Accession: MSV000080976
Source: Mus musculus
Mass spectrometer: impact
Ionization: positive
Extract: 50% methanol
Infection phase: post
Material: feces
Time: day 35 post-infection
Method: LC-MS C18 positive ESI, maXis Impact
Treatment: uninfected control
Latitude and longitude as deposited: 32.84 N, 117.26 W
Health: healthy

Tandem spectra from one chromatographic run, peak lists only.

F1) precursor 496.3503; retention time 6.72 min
strong (>30%): 184.077
medium (5-30%): 104.112 125.004 185.080
weak (<5%): 86.102 258.113 313.277 478.333

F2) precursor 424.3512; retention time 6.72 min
strong (>30%): 149.100 335.192
medium (5-30%): 81.075 85.033 109.105 115.041 121.105 123.121 133.105 135.122 144.107 150.103 151.079 175.117 189.131 191.112 201.131 203.146 257.197 336.193 353.202 354.204

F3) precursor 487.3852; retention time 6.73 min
strong (>30%): 484.349 485.353
medium (5-30%): 313.277
weak (<5%): 149.100 151.081 165.096 483.346 485.251 485.286

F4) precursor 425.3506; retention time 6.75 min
strong (>30%): 149.100 189.130
medium (5-30%): 85.035 121.107 135.122 150.105 151.080 175.116 201.131 203.146 335.193 425.344
weak (<5%): 81.076 95.091 109.106 123.122 145.105 147.122 149.137 190.133 215.144 353.200

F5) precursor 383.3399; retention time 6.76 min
strong (>30%): 95.091 105.075 109.106 121.106 131.091 133.105 135.122 145.105 147.121 157.105 159.121 161.137 173.137 199.152 213.167 365.323
medium (5-30%): 81.076 93.075 107.090 119.090 149.136 281.228

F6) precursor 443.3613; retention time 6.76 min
strong (>30%): 149.101 189.132
medium (5-30%): 107.091 109.105 121.105 133.107 135.120 145.105 150.103 151.081 159.123 165.095 173.137 175.115 190.136 191.110 203.147 425.341
weak (<5%): 105.072 147.122 161.137 185.136

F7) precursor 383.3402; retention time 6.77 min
strong (>30%): 81.076 95.091 105.074 107.090 109.105 121.105 131.090 133.106 135.121 145.106 147.121 149.136 157.105 159.121 161.137 173.136 365.323
medium (5-30%): 93.075 119.090 171.121 199.153 213.167

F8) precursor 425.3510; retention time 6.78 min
strong (>30%): 149.100 189.131
medium (5-30%): 85.035 107.092 133.105 135.123 147.122 150.104 151.078 159.121 175.115 190.135 201.128 203.146 309.260 356.270 425.346
weak (<5%): 123.124 149.137 191.110 215.183 355.266

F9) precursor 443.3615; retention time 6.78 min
strong (>30%): 149.101 189.132
medium (5-30%): 149.139 150.104 151.080 175.116 190.136 191.111 203.148 425.343
weak (<5%): 93.077 107.090 109.105 119.091 121.107 135.122 145.106 147.120 159.120 161.136 174.108 426.351

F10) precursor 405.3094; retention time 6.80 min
strong (>30%): 145.105 309.261 355.266
medium (5-30%): 107.089 109.107 119.090 121.106 133.105 147.122 149.135 159.121 161.136 173.135 199.151 201.168 213.168 215.183 227.185 245.155 310.264 337.254 369.280

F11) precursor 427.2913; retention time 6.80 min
strong (>30%): 149.101 189.132
medium (5-30%): 150.104 175.116 203.146
weak (<5%): 85.034 95.090 119.087 121.106 133.107 135.086 145.105 149.137 151.080 161.138 176.120 189.166 190.135 337.206 355.216 425.288 425.338

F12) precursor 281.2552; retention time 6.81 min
strong (>30%): 81.076 83.091 93.075 95.090 97.106 105.074 107.090 109.106 119.089 121.106 133.106 135.121 147.121 161.137
medium (5-30%): 67.061 69.076 79.060 91.060 97.070 123.122 137.137 149.137

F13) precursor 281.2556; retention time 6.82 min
strong (>30%): 81.075 83.091 93.075 95.091 97.106 105.075 107.091 109.106 119.090 121.106 133.106 135.121 147.121
medium (5-30%): 67.060 69.076 79.060 91.060 97.070 123.122 149.137 161.137 175.153

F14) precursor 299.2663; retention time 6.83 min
strong (>30%): 81.076 83.091 93.075 95.091 97.106 107.090 109.106 119.090 121.106 133.106 135.121 147.121 149.137
medium (5-30%): 69.076 79.060 91.059 97.070 105.075 123.122 161.137 163.153 175.152

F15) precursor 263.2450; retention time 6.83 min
strong (>30%): 81.075 93.074 95.090 107.090 109.106 119.090 121.107 133.105 149.136 245.230
medium (5-30%): 67.061 79.059 91.060 105.074 123.086 123.121 135.122 137.102 137.137 147.121 163.149 175.152

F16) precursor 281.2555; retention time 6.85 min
strong (>30%): 81.075 83.091 91.059 93.075 95.091 97.106 107.090 109.106 119.090 121.106 133.106 147.121 161.137
medium (5-30%): 67.061 69.076 79.059 97.070 105.075 123.121 135.121 149.137 163.152

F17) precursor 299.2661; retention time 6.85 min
strong (>30%): 81.076 83.091 93.075 95.091 97.106 107.090 109.106 121.106 133.106 135.121 147.121
medium (5-30%): 69.076 79.060 91.060 97.070 105.075 119.090 123.122 149.137 161.137 163.153 175.153

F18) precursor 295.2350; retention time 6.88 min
strong (>30%): 79.060 91.060 93.075 95.091 107.090 109.106 121.106 135.121 151.116 161.137 179.147
medium (5-30%): 81.076 83.055 95.054 97.068 105.074 119.091 145.106 149.027 153.132 163.116 277.217

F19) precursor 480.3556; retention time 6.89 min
strong (>30%): 104.112 125.004 184.077
medium (5-30%): 86.102 149.101 165.094 166.069 181.030 191.113 205.127 231.139 240.103 310.147 333.238 356.152 425.343
weak (<5%): 95.091 105.114 131.076 150.103 355.216 357.153

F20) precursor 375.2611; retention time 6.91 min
strong (>30%): 151.080
medium (5-30%): 95.091 123.049 137.063 149.064 152.084 163.079 177.094 191.111 205.124 337.207
weak (<5%): 93.075 123.085 135.121 145.107 159.123 163.116 165.095 189.094 192.115 193.159 355.216

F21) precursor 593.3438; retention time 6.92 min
strong (>30%): 180.106 301.158
medium (5-30%): 302.161 303.172 466.236
weak (<5%): 181.109 299.142 304.176 467.240

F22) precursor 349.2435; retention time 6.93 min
strong (>30%): 123.049 145.104 151.077 177.111 209.121 217.089 235.106 337.209

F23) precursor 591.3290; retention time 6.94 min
strong (>30%): 180.106 301.158
medium (5-30%): 302.160 303.172 466.235 467.239
weak (<5%): 181.110 299.142 304.176

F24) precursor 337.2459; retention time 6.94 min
strong (>30%): 123.049
medium (5-30%): 124.051 137.064 243.095 277.221 301.163 305.213 319.196
weak (<5%): 95.092 135.120 149.063 163.079 165.088 180.108 240.052 242.066 261.105 273.164 289.159

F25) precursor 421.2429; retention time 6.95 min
strong (>30%): 146.987 221.059 321.147
medium (5-30%): 121.108 135.122 149.062 149.102 151.082 159.125 165.094 189.132 203.050 204.054 277.216 322.150 333.184 337.210 351.184 355.221 369.199 419.180

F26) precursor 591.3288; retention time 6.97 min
strong (>30%): 180.106 301.158
medium (5-30%): 302.161 303.172 466.235 467.238
weak (<5%): 124.080 181.109 299.142 304.176

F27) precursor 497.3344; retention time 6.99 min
strong (>30%): 184.078 495.309
medium (5-30%): 95.091 123.122 173.064 258.119 479.315 480.310

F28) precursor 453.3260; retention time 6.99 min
strong (>30%): 95.090 107.091 115.040 123.048 135.122 137.065 151.078 165.096 191.113 317.249 451.286
medium (5-30%): 105.077 121.104 137.098 161.139 175.153 177.095 235.144 318.253

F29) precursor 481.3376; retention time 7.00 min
strong (>30%): 481.331
medium (5-30%): 165.095 187.042 224.094 317.250
weak (<5%): 95.089 104.111 107.090 135.122 150.102 166.096 181.029 184.078 188.046 217.130 240.103 318.250 348.217 425.339 478.266 479.283 479.320

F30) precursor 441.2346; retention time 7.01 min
strong (>30%): 149.101 189.131
medium (5-30%): 95.092 107.091 109.107 121.105 133.105 135.121 144.086 145.104 147.123 151.079 159.122 161.136 165.094 175.114 190.133 203.142 205.124 227.144 337.205 438.290

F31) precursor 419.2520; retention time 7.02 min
strong (>30%): 197.085
medium (5-30%): 81.078 95.090 107.090 109.105 123.121 133.105 135.122 147.119 149.137 151.080 151.116 154.066 165.096 169.091 181.089 195.104 198.089 199.081 231.106 235.099 237.115

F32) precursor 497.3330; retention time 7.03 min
strong (>30%): 497.326
medium (5-30%): 495.310
weak (<5%): 131.075 135.121 258.119 462.266 479.315

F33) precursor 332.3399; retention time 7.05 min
strong (>30%): 91.060 240.271
medium (5-30%): 241.276
weak (<5%): 92.062 314.087

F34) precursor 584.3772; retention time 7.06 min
strong (>30%): 131.075 548.358 548.859
medium (5-30%): 95.091 103.082 117.096 119.091 147.122 175.150 194.111 201.100 230.119 255.162 259.143 299.146 385.222 403.229 549.359 549.862 582.403

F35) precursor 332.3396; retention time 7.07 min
strong (>30%): 91.059 240.272
medium (5-30%): 92.063 241.275
weak (<5%): 93.072 107.091

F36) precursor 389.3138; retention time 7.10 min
strong (>30%): 95.091 109.107 133.106 135.122 147.123 149.137 161.137 201.167 215.183 261.188 371.296
medium (5-30%): 105.075 107.090 115.079 119.089 121.106 163.151 175.153 177.131 187.152 275.202 372.303

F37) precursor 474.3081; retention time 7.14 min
strong (>30%): 438.291 438.792
medium (5-30%): 119.088 121.105 131.075 137.098 147.120 149.104 153.071 165.094 181.083 191.107 201.101 223.132 230.117 235.175 261.151 281.146 288.163 371.241 439.288 471.350

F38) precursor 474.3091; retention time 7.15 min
strong (>30%): 438.289 438.791
medium (5-30%): 103.082 107.090 109.107 131.074 133.106 145.106 149.100 160.066 165.096 173.088 181.087 189.130 189.169 194.108 201.100 203.113 223.106 230.121 259.145 439.294

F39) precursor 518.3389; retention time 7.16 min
strong (>30%): 87.052 99.085 103.044 117.098 135.122 175.134 184.075 375.202 433.245 489.327 515.272 515.366 516.315 516.371
medium (5-30%): 482.318 516.272

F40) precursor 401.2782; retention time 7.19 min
strong (>30%): 151.080 191.110
medium (5-30%): 135.122 152.084 177.094 205.124
weak (<5%): 93.075 95.091 107.089 109.107 123.085 133.107 147.120 149.098 149.136 161.138 177.132 189.094 189.166 192.114 195.140 203.111

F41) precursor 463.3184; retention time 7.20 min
strong (>30%): 151.080
medium (5-30%): 131.074 152.082 191.112
weak (<5%): 109.105 123.084 135.118 137.135 149.137 161.138 177.097 205.126 315.225 443.353 461.280

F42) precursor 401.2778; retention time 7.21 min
strong (>30%): 151.080 191.110
medium (5-30%): 135.121 152.083 177.095 192.114 205.126
weak (<5%): 81.075 107.089 109.106 121.105 123.086 135.086 149.138 150.072 163.082 163.115 189.097 195.141 206.130

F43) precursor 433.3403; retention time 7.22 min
strong (>30%): 255.214 273.224
medium (5-30%): 95.092 105.074 106.070 109.106 135.122 145.106 147.122 149.099 149.137 150.102 151.080 159.122 161.138 163.153 201.166 256.220 274.230 413.345 415.322 433.334

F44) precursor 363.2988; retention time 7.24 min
strong (>30%): 123.049 163.079
medium (5-30%): 123.028 124.053 137.065 149.064 177.097
weak (<5%): 95.090 109.105 111.050 121.105 133.105 164.083 165.095 345.283

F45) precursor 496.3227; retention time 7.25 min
strong (>30%): 98.989 109.103 116.074 155.015 165.098 175.141 184.076 389.217 389.257 447.254 467.309 479.356 493.293 493.345 494.338

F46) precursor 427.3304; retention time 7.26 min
strong (>30%): 151.080
medium (5-30%): 135.085 135.121 149.101 152.082 161.101 175.116 189.131 191.111 339.223
weak (<5%): 95.091 107.090 109.105 121.105 123.120 159.121 165.096 175.152 176.120 177.095 205.127 357.235

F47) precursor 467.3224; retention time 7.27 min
strong (>30%): 317.248
medium (5-30%): 151.081 318.250 465.299
weak (<5%): 172.053 193.122 194.130 315.234 319.254 464.310

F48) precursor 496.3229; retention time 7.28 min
strong (>30%): 149.138 151.082 155.017 184.077 203.101 467.310 494.286

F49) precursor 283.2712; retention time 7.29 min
strong (>30%): 69.076 81.076 83.091 93.075 95.091 97.070 97.106 107.091 109.106 111.085 121.106 135.121 139.117 149.136 163.153
medium (5-30%): 79.060 111.122 125.101 153.132 167.146 177.167 247.245

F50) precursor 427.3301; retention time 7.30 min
strong (>30%): 151.080
medium (5-30%): 152.083 165.094 177.095 191.110 205.126
weak (<5%): 107.091 109.106 123.085 123.122 133.106 135.085 135.121 153.131 189.096 192.114 203.110 203.183 217.125 339.223 357.236

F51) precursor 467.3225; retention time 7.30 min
strong (>30%): 317.248
medium (5-30%): 149.101 194.132 318.251 465.302
weak (<5%): 151.080 153.087 193.126 261.186

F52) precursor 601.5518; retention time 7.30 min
strong (>30%): 247.245 265.256 283.266
medium (5-30%): 125.100 135.121 139.116 149.137 153.132 157.127 163.153 167.147 171.142 177.168 181.163 185.157 195.178 199.173 209.194 213.188 248.249 266.259 284.270

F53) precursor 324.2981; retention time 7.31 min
strong (>30%): 81.076 93.075 95.091 109.106 306.282
medium (5-30%): 62.067 67.061 79.060 83.091 91.060 105.075 107.091 119.090 121.105 123.121 133.105 135.122 147.121 149.136 161.136 186.225 307.269

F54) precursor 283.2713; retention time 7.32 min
strong (>30%): 69.076 81.076 83.091 93.075 95.091 97.070 97.107 107.091 109.106 121.106 125.101 135.122 149.137 163.152
medium (5-30%): 79.060 111.085 123.120 139.116 153.131 177.168 191.183 247.246

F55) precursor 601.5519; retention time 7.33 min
strong (>30%): 247.244 265.256 283.266
medium (5-30%): 97.106 103.044 111.085 131.075 135.122 139.115 149.135 153.130 157.126 163.153 171.140 175.136 177.168 181.160 195.178 227.205 266.260 284.269 599.358

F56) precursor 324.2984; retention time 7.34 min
strong (>30%): 81.076 93.075 95.091 109.106 186.225 306.282
medium (5-30%): 62.068 67.061 69.076 79.060 91.059 105.075 107.091 119.090 121.106 123.121 133.106 135.122 147.121 161.137 263.239 307.271

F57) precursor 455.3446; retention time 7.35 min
strong (>30%): 115.042
medium (5-30%): 95.092 109.109 121.105 123.120 133.105 147.122 149.136 151.077 157.094 159.123 185.136 324.297 363.288 364.292 453.283

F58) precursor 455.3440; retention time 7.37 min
strong (>30%): 115.042
medium (5-30%): 95.093 121.107 133.105 135.121 161.140 165.094 173.137 199.145 233.145 363.290 364.294 453.265
weak (<5%): 109.107 131.008 151.079 159.125 439.362

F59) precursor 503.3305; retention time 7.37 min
strong (>30%): 467.313 467.813
medium (5-30%): 131.075 468.319 500.380 501.352
weak (<5%): 117.095 190.092 192.050 201.100 230.123 461.272 468.811 500.293

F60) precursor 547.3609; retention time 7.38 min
strong (>30%): 87.050 99.085 103.044 117.095 157.128 175.136 184.077 233.174 375.200 433.243 487.275 491.283 505.318 511.333 518.344 518.843 523.334 545.350
medium (5-30%): 118.101 389.261 488.283 541.346

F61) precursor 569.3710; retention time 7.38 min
strong (>30%): 117.095 165.096
medium (5-30%): 59.055 87.050 99.085 103.044 108.089 115.080 118.100 137.101 331.211 361.190 416.294 419.223 429.275 477.272 533.359 533.842 535.309 540.361 540.869 567.295

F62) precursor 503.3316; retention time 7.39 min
strong (>30%): 467.310 467.813
medium (5-30%): 103.080 117.094 122.030 131.074 230.120 331.215 468.312 500.378 501.331 501.356 501.391
weak (<5%): 149.098 157.108 159.122 201.100 468.829

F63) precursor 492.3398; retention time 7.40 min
strong (>30%): 131.074
medium (5-30%): 103.081 117.091 159.123 165.097 175.138 255.165 313.202 327.175 345.190 385.224 403.233 447.297
